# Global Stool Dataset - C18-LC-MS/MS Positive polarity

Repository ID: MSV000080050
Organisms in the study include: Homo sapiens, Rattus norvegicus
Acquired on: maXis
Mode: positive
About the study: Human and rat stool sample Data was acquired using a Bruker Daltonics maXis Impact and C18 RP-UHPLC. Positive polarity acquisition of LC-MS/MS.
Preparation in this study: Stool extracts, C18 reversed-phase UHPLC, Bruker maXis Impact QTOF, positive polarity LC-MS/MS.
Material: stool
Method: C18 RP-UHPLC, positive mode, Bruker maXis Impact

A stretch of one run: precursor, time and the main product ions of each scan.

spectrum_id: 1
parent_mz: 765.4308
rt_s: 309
MZ: [133.086, 177.111, 762.405, 762.904, 763.410, 175.095, 419.225, 287.147, 199.094, 137.059, 155.069, 481.259, 569.310, 375.200, 283.172, 243.120, 393.209, 221.138]
ab: [100, 62, 30, 29, 23, 17, 17, 16, 15, 15, 15, 14, 14, 13, 13, 11, 11, 10]

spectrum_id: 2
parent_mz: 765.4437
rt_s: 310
MZ: [133.085, 177.111, 155.070, 175.096, 199.095, 762.907, 243.122, 762.405, 331.173, 239.147, 221.138, 131.069, 111.043, 113.060, 763.406, 134.089, 287.146, 137.059]
ab: [100, 51, 16, 15, 14, 13, 13, 12, 12, 11, 10, 10, 9, 9, 9, 8, 8, 8]

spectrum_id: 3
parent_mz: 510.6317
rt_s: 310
MZ: [133.086, 177.111, 180.101, 111.043, 155.070, 137.059, 91.047, 239.146, 175.095, 134.088, 375.201, 113.059, 204.059, 131.069, 157.084, 102.070, 168.101, 99.044]
ab: [100, 45, 31, 25, 25, 22, 14, 13, 11, 10, 10, 9, 9, 9, 9, 8, 8, 8]

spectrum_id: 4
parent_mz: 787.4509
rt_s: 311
MZ: [133.085, 784.919, 784.417, 177.111, 785.421, 525.284, 393.207, 437.230, 569.310, 481.260, 134.089, 287.147, 349.181, 155.070, 375.196, 199.097, 785.921, 137.059]
ab: [100, 64, 58, 53, 44, 22, 21, 19, 16, 16, 15, 14, 13, 13, 11, 11, 11, 10]

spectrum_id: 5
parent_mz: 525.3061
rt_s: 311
MZ: [133.085, 180.100, 177.110, 437.233, 137.059, 481.258, 393.207, 277.094, 305.153, 168.104, 111.043, 216.084, 161.067, 331.171, 261.126, 402.197, 120.081, 166.082]
ab: [100, 42, 40, 33, 26, 25, 20, 20, 19, 18, 18, 17, 17, 16, 16, 16, 15, 14]

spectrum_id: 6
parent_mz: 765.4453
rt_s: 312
MZ: [133.086, 177.111, 221.137, 111.044, 137.059, 134.090, 331.173, 239.149, 175.094, 131.070, 155.069, 243.121, 287.147, 375.199, 113.059, 327.200, 199.095, 265.161]
ab: [100, 66, 14, 12, 11, 11, 11, 10, 9, 8, 8, 8, 8, 7, 7, 7, 6, 6]

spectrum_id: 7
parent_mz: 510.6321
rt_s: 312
MZ: [133.085, 177.111, 137.059, 180.101, 113.058, 111.045, 204.063, 199.096, 168.099, 195.123, 155.068, 139.073, 134.087, 124.081, 371.225, 175.098, 131.068, 201.110]
ab: [100, 40, 34, 28, 23, 16, 14, 12, 11, 11, 11, 9, 9, 8, 8, 7, 7, 7]

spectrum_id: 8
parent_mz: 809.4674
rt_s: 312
MZ: [133.085, 177.111, 806.432, 806.934, 807.435, 437.233, 155.069, 375.199, 481.261, 349.181, 525.288, 419.224, 131.070, 287.147, 331.173, 113.059, 175.096, 243.121]
ab: [100, 65, 53, 51, 38, 21, 19, 18, 17, 16, 14, 13, 13, 13, 12, 12, 12, 12]

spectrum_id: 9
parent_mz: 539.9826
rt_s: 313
MZ: [133.086, 177.112, 180.102, 111.043, 137.058, 113.059, 481.258, 155.071, 91.045, 233.070, 525.284, 157.133, 437.230, 393.208, 533.274, 221.140, 331.172, 277.095]
ab: [100, 38, 35, 30, 28, 25, 22, 20, 17, 17, 16, 15, 15, 14, 14, 13, 12, 12]

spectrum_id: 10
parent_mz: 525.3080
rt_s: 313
MZ: [133.085, 177.111, 111.044, 180.101, 137.060, 155.070, 239.145, 113.059, 243.123, 287.145, 91.046, 481.258, 178.113, 131.070, 157.084, 331.174, 195.124, 99.045]
ab: [100, 42, 27, 25, 19, 18, 14, 13, 9, 8, 8, 8, 7, 7, 7, 7, 6, 6]

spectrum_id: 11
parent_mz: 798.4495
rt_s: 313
MZ: [133.085, 177.111, 481.260, 525.285, 437.232, 393.209, 569.313, 305.156, 613.340, 349.183, 261.129, 221.138, 331.173, 134.088, 287.147, 239.145, 507.279, 375.199]
ab: [100, 48, 37, 29, 29, 26, 26, 19, 18, 18, 17, 17, 16, 16, 12, 11, 11, 11]

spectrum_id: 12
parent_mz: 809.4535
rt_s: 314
MZ: [133.085, 806.435, 806.932, 177.111, 807.436, 525.289, 569.310, 481.260, 375.196, 349.180, 175.095, 437.235, 243.121, 261.130, 180.101, 807.938, 137.060, 393.208]
ab: [100, 50, 44, 43, 26, 26, 21, 19, 17, 16, 15, 14, 14, 14, 13, 13, 12, 11]

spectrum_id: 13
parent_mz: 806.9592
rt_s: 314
MZ: [133.086, 177.111, 437.232, 525.285, 393.207, 569.312, 613.340, 221.136, 349.183, 481.259, 199.095, 371.223, 261.130, 175.097, 287.146, 463.251, 239.146, 195.120]
ab: [100, 55, 26, 25, 23, 22, 21, 17, 16, 14, 14, 13, 13, 12, 12, 12, 12, 12]

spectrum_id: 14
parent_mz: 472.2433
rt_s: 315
MZ: [180.102, 347.159, 303.169, 181.105, 168.065, 124.075, 348.162, 304.172]
ab: [100, 16, 14, 11, 6, 4, 3, 3]

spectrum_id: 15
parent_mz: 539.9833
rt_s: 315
MZ: [133.086, 177.111, 111.044, 155.069, 137.059, 113.059, 180.102, 99.043, 239.146, 195.120, 199.096, 120.080, 525.289, 131.070, 243.119, 134.090, 181.089, 283.172]
ab: [100, 53, 24, 24, 21, 14, 14, 12, 10, 10, 9, 8, 8, 8, 8, 7, 7, 7]

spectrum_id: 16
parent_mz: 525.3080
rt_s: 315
MZ: [133.085, 177.111, 180.101, 113.060, 175.095, 111.043, 239.145, 99.042, 219.117, 95.049, 181.084, 135.074, 137.060, 156.075, 131.070, 166.086, 153.052, 155.071]
ab: [100, 39, 34, 18, 17, 16, 14, 13, 13, 12, 12, 12, 12, 12, 12, 12, 11, 11]

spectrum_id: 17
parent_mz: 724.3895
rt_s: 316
MZ: [724.388, 599.305, 474.222, 600.307, 475.224, 180.101, 601.311, 303.169, 345.179, 309.142, 307.125, 470.263, 342.104, 168.099, 167.084, 167.032, 134.095, 231.112]
ab: [100, 74, 36, 36, 15, 5, 4, 4, 4, 4, 3, 3, 3, 3, 3, 2, 2, 2]

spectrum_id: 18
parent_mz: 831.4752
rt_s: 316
MZ: [133.086, 177.111, 828.951, 828.445, 829.451, 569.313, 525.284, 349.183, 393.209, 437.232, 613.337, 175.096, 305.154, 657.365, 481.257, 419.223, 180.100, 375.199]
ab: [100, 77, 62, 43, 42, 30, 28, 25, 24, 23, 22, 18, 17, 17, 16, 16, 14, 14]

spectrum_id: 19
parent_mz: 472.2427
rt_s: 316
MZ: [180.102, 303.169, 347.158, 181.104, 168.065, 168.101, 124.075, 348.161, 304.171, 345.142]
ab: [100, 15, 14, 12, 7, 5, 4, 3, 2, 2]

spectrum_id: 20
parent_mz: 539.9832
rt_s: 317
MZ: [133.085, 177.111, 137.060, 111.044, 180.101, 195.123, 155.068, 175.096, 134.088, 113.059, 99.043, 95.049, 151.094, 91.045, 221.137, 331.174, 199.094, 102.065]
ab: [100, 42, 20, 19, 17, 14, 14, 13, 13, 11, 9, 8, 8, 8, 8, 7, 7, 7]

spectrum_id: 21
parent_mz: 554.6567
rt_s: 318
MZ: [133.085, 177.111, 111.043, 137.059, 155.069, 102.067, 195.120, 180.102, 221.136, 113.059, 131.068, 99.044, 175.098, 243.124, 157.085, 139.073, 327.203, 345.178]
ab: [100, 51, 32, 30, 23, 22, 22, 21, 17, 15, 13, 12, 11, 10, 10, 10, 10, 9]

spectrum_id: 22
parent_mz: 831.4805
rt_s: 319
MZ: [133.085, 177.111, 137.059, 157.083, 155.070, 239.149, 175.095, 117.090, 221.139, 283.172, 113.059, 199.096, 327.200, 178.116, 331.175, 287.147, 375.202, 243.122]
ab: [100, 55, 16, 14, 12, 12, 11, 11, 11, 10, 10, 10, 9, 8, 8, 8, 8, 8]

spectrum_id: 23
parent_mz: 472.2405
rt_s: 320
MZ: [180.101, 347.158, 303.168, 181.103, 168.064, 348.160, 124.075, 304.170]
ab: [100, 17, 12, 10, 6, 4, 4, 3]

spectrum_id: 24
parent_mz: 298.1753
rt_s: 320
MZ: [285.157, 166.085, 126.090, 212.128, 225.137, 152.069, 180.101, 211.121, 178.085, 213.136, 271.140, 272.149, 286.162, 198.113, 226.144, 124.075, 160.075, 270.133]
ab: [100, 70, 38, 34, 33, 32, 31, 30, 30, 29, 29, 28, 23, 19, 18, 16, 13, 13]

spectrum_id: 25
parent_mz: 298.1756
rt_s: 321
MZ: [285.157, 166.085, 225.137, 152.069, 126.090, 212.129, 213.136, 178.085, 180.099, 272.149, 271.140, 211.121, 226.142, 286.162, 198.113, 134.095, 160.075, 270.135]
ab: [100, 82, 42, 40, 40, 38, 37, 34, 32, 30, 27, 25, 25, 24, 21, 21, 21, 16]

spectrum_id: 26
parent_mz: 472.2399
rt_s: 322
MZ: [180.101, 347.157, 303.168, 181.103, 168.064, 124.075, 168.100, 348.161, 304.170]
ab: [100, 17, 16, 14, 7, 5, 4, 3, 3]

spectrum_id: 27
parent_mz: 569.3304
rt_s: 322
MZ: [133.086, 263.099, 180.099, 177.108, 134.088, 137.059, 111.043, 239.145, 95.047, 175.094, 102.069, 131.070, 155.098, 113.058, 99.045, 116.074, 124.079, 227.173]
ab: [100, 38, 31, 22, 20, 17, 17, 17, 14, 14, 12, 11, 11, 11, 11, 11, 10, 10]

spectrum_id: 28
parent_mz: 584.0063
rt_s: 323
MZ: [133.085, 177.111, 111.044, 456.279, 102.067, 113.058, 180.100, 137.058, 99.044, 239.146, 581.360, 91.046, 155.072, 313.110, 166.084, 195.121, 582.368, 175.093]
ab: [100, 47, 24, 20, 18, 18, 17, 15, 15, 14, 13, 13, 12, 12, 12, 11, 11, 11]

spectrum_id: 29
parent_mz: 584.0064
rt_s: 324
MZ: [133.085, 456.283, 180.101, 137.057, 177.111, 582.366, 331.198, 292.163, 581.367, 91.047, 113.059, 155.070, 168.104, 111.043, 126.090, 131.070, 457.284, 221.136]
ab: [100, 55, 35, 26, 26, 25, 23, 23, 22, 21, 19, 16, 15, 15, 15, 14, 13, 13]

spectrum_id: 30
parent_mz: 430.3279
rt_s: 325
MZ: [430.328, 180.105, 306.069, 128.071, 118.064, 244.133, 297.187, 204.100, 303.132, 146.064, 122.060, 278.082, 346.093, 428.169, 194.119, 220.096, 304.130, 428.245]
ab: [100, 32, 30, 22, 21, 21, 21, 20, 20, 19, 19, 19, 18, 18, 18, 18, 18, 17]

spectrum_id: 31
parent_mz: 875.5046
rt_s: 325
MZ: [133.084, 177.110, 134.092, 175.093, 239.145, 287.145, 180.100, 221.137, 595.344, 309.184, 113.059, 283.173, 245.138, 269.137, 327.195, 155.067, 445.258, 415.204]
ab: [100, 54, 27, 23, 18, 17, 15, 15, 14, 13, 12, 12, 12, 12, 12, 12, 11, 11]

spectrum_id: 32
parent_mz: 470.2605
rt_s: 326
MZ: [180.100, 347.154, 303.169, 181.103, 168.101, 168.065, 124.074, 304.165, 121.086, 240.064, 187.148, 345.142, 373.231, 468.235, 138.090, 348.160, 233.158, 386.047]
ab: [100, 15, 14, 13, 8, 8, 6, 5, 5, 5, 5, 5, 5, 4, 4, 4, 4, 4]

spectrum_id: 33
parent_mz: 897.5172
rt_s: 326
MZ: [133.084, 331.077, 177.111, 577.126, 451.097, 619.134, 493.109, 303.082, 180.100, 133.063, 743.198, 595.293, 163.040, 415.252, 371.224, 332.080, 595.343, 178.115]
ab: [100, 66, 47, 35, 30, 26, 23, 22, 20, 19, 17, 17, 17, 16, 16, 16, 16, 15]

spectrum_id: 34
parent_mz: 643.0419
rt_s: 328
MZ: [133.085, 180.101, 177.112, 525.281, 168.101, 343.164, 468.248, 111.043, 516.247, 137.056, 175.096, 641.326, 199.096, 181.082, 331.169, 129.106, 166.085, 326.163]
ab: [100, 44, 39, 33, 33, 32, 23, 22, 21, 20, 20, 19, 17, 16, 15, 15, 15, 15]

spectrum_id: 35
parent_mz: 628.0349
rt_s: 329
MZ: [468.248, 593.331, 469.252, 344.171, 594.334, 133.085, 180.101, 177.111, 343.164, 301.154, 595.336, 345.175, 470.253, 329.147, 500.266, 303.171, 289.156, 131.070]
ab: [100, 62, 51, 37, 28, 23, 20, 16, 16, 14, 11, 11, 8, 5, 4, 4, 4, 4]

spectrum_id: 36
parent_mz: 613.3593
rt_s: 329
MZ: [133.086, 180.101, 181.104, 177.111, 221.138, 166.087, 113.059, 137.063, 175.095, 181.049, 157.085, 293.186, 168.101, 388.186, 134.089, 471.275, 126.089, 593.329]
ab: [100, 100, 58, 54, 39, 36, 31, 31, 30, 29, 28, 27, 27, 27, 27, 26, 26, 25]

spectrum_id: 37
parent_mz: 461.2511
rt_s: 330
MZ: [180.102, 168.100, 323.199, 383.220, 159.080, 229.118, 151.076, 183.119, 229.157, 166.083, 401.229, 185.094, 295.209, 341.173, 365.213, 447.069, 257.115, 145.100]
ab: [100, 92, 67, 64, 57, 57, 56, 53, 53, 52, 52, 51, 50, 50, 49, 48, 47, 46]

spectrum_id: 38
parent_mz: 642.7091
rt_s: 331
MZ: [133.086, 177.111, 180.101, 137.060, 124.080, 155.070, 391.169, 516.244, 343.164, 111.043, 168.102, 113.061, 221.139, 304.114, 151.099, 437.233, 239.150, 195.119]
ab: [100, 67, 48, 35, 29, 26, 22, 21, 20, 20, 18, 17, 17, 16, 14, 13, 13, 12]

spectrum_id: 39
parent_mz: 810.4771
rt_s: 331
MZ: [133.085, 177.112, 180.102, 137.058, 526.326, 221.138, 293.183, 283.174, 808.379, 331.170, 168.099, 113.060, 371.223, 181.046, 595.341, 229.152, 265.160, 157.084]
ab: [100, 68, 22, 19, 19, 18, 17, 14, 13, 13, 13, 12, 12, 12, 12, 11, 11, 10]

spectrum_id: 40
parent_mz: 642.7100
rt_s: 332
MZ: [133.086, 177.110, 180.101, 134.088, 343.165, 155.068, 293.188, 131.071, 516.251, 168.101, 500.236, 221.137, 295.164, 303.170, 283.170, 377.169, 344.170, 146.093]
ab: [100, 53, 52, 26, 26, 25, 22, 21, 21, 21, 20, 20, 18, 18, 18, 17, 17, 16]

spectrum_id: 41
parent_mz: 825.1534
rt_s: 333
MZ: [133.085, 177.111, 180.101, 415.254, 595.345, 221.138, 594.332, 327.201, 293.182, 113.059, 468.247, 136.078, 593.326, 283.174, 425.169, 181.046, 239.148, 224.097]
ab: [100, 69, 35, 26, 23, 22, 19, 19, 18, 16, 16, 13, 13, 13, 12, 12, 12, 11]

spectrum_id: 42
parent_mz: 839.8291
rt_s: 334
MZ: [133.086, 177.111, 180.100, 327.202, 134.089, 181.049, 371.226, 120.078, 113.059, 525.290, 595.344, 221.140, 265.160, 179.127, 269.137, 187.104, 656.240, 283.175]
ab: [100, 72, 31, 21, 18, 18, 16, 14, 13, 13, 13, 12, 12, 12, 10, 10, 10, 9]

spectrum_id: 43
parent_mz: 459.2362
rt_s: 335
MZ: [180.102, 168.102, 159.079, 119.086, 271.140, 345.183, 272.123, 150.089, 335.131, 126.094, 95.048, 134.098, 303.122, 138.056, 145.093, 343.163, 108.080, 398.201]
ab: [100, 53, 31, 31, 30, 28, 26, 24, 21, 19, 19, 19, 18, 18, 18, 18, 18, 18]

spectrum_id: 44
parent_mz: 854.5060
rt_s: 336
MZ: [133.086, 177.112, 595.351, 293.183, 180.102, 168.100, 327.199, 137.059, 596.347, 178.114, 224.155, 131.071, 136.073, 597.352, 229.152, 181.047, 371.225, 221.139]
ab: [100, 71, 32, 31, 22, 22, 21, 19, 18, 17, 15, 14, 14, 13, 13, 13, 12, 12]

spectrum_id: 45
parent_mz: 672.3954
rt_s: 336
MZ: [180.100, 133.085, 200.138, 168.104, 303.166, 181.047, 381.169, 265.163, 181.097, 166.086, 177.110, 231.103, 181.125, 164.069, 670.325, 670.258, 99.044, 209.033]
ab: [100, 88, 64, 53, 47, 46, 45, 43, 36, 35, 34, 34, 31, 30, 30, 29, 29, 29]

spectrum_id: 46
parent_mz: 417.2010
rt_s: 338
MZ: [292.118, 232.096, 180.102, 126.092, 293.123, 274.107, 134.100, 168.102, 166.084, 204.101, 220.096, 160.073, 294.131, 219.085, 214.084, 229.053, 218.080, 221.104]
ab: [100, 45, 25, 17, 16, 14, 14, 13, 12, 11, 11, 9, 9, 9, 8, 8, 7, 7]

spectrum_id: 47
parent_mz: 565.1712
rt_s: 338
MZ: [180.100, 168.102, 563.350, 126.092, 120.082, 249.112, 137.060, 181.052, 151.078, 345.175, 482.220, 358.151, 166.086, 293.182, 176.069, 210.112, 134.095, 129.106]
ab: [100, 54, 35, 27, 23, 22, 21, 20, 19, 19, 19, 19, 18, 18, 18, 18, 18, 18]

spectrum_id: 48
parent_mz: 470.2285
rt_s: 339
MZ: [345.144, 346.148, 180.101, 181.049, 168.102, 317.150, 327.134, 347.150, 348.147, 178.083, 169.080, 288.121]
ab: [100, 24, 11, 6, 4, 3, 3, 3, 3, 3, 2, 2]

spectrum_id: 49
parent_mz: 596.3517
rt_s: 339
MZ: [470.264, 345.180, 471.267, 596.349, 346.184, 344.173, 300.178, 301.180, 299.177, 180.102, 166.086, 472.271, 168.101, 593.322, 303.170, 594.335, 126.091, 347.183]
ab: [100, 65, 28, 26, 18, 9, 9, 7, 7, 7, 6, 5, 5, 5, 4, 4, 4, 4]

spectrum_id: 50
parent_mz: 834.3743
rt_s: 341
MZ: [180.102, 530.195, 305.185, 181.105, 531.196, 126.092, 306.191, 307.199, 182.111]
ab: [100, 14, 12, 10, 5, 3, 2, 2, 2]

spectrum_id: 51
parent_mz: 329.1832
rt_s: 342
MZ: [329.182, 251.068, 137.095, 166.089, 180.103, 175.105, 130.123, 181.066, 186.092, 211.146, 171.115, 145.099, 273.095, 148.071, 265.220, 297.104, 109.099, 160.076]
ab: [100, 18, 18, 17, 16, 16, 15, 14, 13, 13, 13, 13, 13, 12, 12, 12, 12, 12]

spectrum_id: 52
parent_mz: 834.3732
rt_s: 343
MZ: [180.102, 530.195, 305.187, 181.104, 531.199, 307.201, 595.348, 182.117, 133.085, 306.190, 470.225, 532.193, 596.352, 329.182]
ab: [100, 23, 15, 13, 6, 5, 5, 5, 3, 3, 3, 3, 3, 2]

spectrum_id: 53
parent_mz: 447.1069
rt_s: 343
MZ: [447.106, 430.331, 431.074, 432.079, 431.334, 358.082, 180.100, 402.069, 403.079, 433.085, 417.057, 156.101, 389.062, 166.084, 386.078, 128.071, 414.075, 345.181]
ab: [100, 51, 28, 19, 14, 8, 6, 5, 5, 4, 4, 4, 4, 4, 4, 3, 3, 3]

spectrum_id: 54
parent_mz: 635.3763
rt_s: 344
MZ: [329.183, 330.187, 180.103, 182.116, 307.201, 168.101, 293.186, 633.330, 331.193, 343.167, 344.173, 301.158, 633.281, 469.248, 163.074, 470.260, 299.139, 313.151]
ab: [100, 19, 13, 8, 7, 6, 5, 4, 4, 4, 4, 4, 4, 4, 4, 4, 3, 3]

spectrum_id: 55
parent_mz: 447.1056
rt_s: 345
MZ: [447.106, 430.330, 431.074, 432.078, 431.331, 358.084, 180.100, 168.102, 403.081, 428.311, 128.068, 174.055, 386.078, 402.069, 303.169, 309.093, 191.120, 137.058]
ab: [100, 58, 33, 24, 18, 14, 13, 12, 6, 5, 5, 5, 5, 5, 4, 4, 4, 4]

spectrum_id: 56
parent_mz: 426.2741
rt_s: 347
MZ: [301.189, 426.273, 302.193, 180.101, 300.181, 272.149, 120.078, 122.095, 168.102, 168.075, 119.086, 150.090, 303.180, 265.150, 302.121, 285.159, 148.071, 383.129]
ab: [100, 35, 24, 16, 8, 7, 6, 6, 6, 5, 5, 5, 5, 4, 4, 4, 4, 4]

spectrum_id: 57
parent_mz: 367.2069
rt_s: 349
MZ: [180.100, 263.079, 138.091, 140.054, 367.206, 251.132, 365.213, 163.110, 166.085, 315.190, 120.080, 283.063, 244.097, 176.101, 119.085, 168.102, 181.103, 162.091]
ab: [100, 59, 39, 36, 36, 35, 34, 31, 29, 28, 27, 27, 26, 25, 24, 24, 24, 24]

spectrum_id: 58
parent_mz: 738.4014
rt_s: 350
MZ: [180.100, 434.225, 305.185, 433.219, 181.102, 303.168, 166.084, 168.100, 140.059, 435.229, 229.152, 126.090, 305.150, 181.048, 595.347, 323.123, 169.104, 736.320]
ab: [100, 26, 16, 10, 10, 9, 8, 6, 6, 6, 6, 5, 5, 5, 4, 4, 4, 4]

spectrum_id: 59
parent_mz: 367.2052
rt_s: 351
MZ: [180.100, 334.233, 367.203, 332.218, 108.080, 166.087, 146.059, 263.080, 120.082, 199.111, 131.081, 168.100, 140.055, 234.116, 278.116, 264.079, 143.087, 348.161]
ab: [100, 67, 58, 45, 44, 44, 43, 39, 38, 35, 34, 32, 31, 31, 30, 29, 29, 29]

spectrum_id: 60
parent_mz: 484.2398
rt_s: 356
MZ: [359.157, 331.163, 360.161, 180.100, 166.085, 466.291, 152.070, 122.097, 438.295, 332.166, 299.136, 168.099, 313.153, 361.167, 341.146, 271.142, 439.301, 272.142]
ab: [100, 40, 32, 19, 18, 16, 13, 11, 11, 11, 9, 8, 8, 7, 7, 6, 6, 6]
